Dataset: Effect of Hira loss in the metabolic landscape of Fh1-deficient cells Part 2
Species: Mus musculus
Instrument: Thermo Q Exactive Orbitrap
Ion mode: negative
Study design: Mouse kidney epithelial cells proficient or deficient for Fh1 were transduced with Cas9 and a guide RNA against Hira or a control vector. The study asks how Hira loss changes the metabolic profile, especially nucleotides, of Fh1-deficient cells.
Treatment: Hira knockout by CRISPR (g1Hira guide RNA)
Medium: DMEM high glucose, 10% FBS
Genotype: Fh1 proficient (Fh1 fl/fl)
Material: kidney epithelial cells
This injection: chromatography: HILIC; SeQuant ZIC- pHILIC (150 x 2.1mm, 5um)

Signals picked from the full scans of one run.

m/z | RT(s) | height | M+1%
221.182 | 674 | 2.4e5 | -
766.109 | 674 | 2.1e5 | 33
183.056 | 674 | 8.4e4 | -
645.215 | 674 | 7.8e4 | -
681.230 | 676 | 5.6e5 | 26
160.061 | 676 | 2.9e5 | -
864.296 | 676 | 2.4e5 | -
138.980 | 676 | 2.0e5 | -
272.054 | 676 | 7.9e4 | -
631.201 | 677 | 4.7e5 | 27
382.551 | 677 | 4.1e5 | 28
814.268 | 677 | 3.9e5 | 17
448.134 | 677 | 1.7e5 | -
343.118 | 677 | 1.4e5 | -
805.247 | 677 | 1.4e5 | -
291.084 | 677 | 1.3e5 | -
109.041 | 677 | 1.2e5 | -
167.035 | 677 | 8.8e4 | -
498.163 | 677 | 8.7e4 | -
329.031 | 677 | 6.7e4 | -
133.027 | 678 | 4.0e5 | -
657.214 | 678 | 2.2e5 | -
265.068 | 678 | 2.2e5 | -
840.279 | 678 | 1.6e5 | 30
132.071 | 678 | 1.3e5 | -
653.182 | 678 | 1.1e5 | -
132.041 | 678 | 1.0e5 | -
200.174 | 678 | 9.4e4 | -
474.147 | 679 | 4.8e5 | -
287.050 | 679 | 4.4e5 | -
80.965 | 679 | 3.1e5 | -
154.012 | 679 | 1.9e5 | -
132.038 | 679 | 1.4e5 | -
97.030 | 679 | 1.1e5 | -
213.017 | 679 | 8.4e4 | -
209.013 | 679 | 8.3e4 | -
170.090 | 679 | 7.5e4 | -
413.073 | 679 | 7.3e4 | -
836.250 | 681 | 8.1e4 | -
273.038 | 682 | 3.8e5 | -
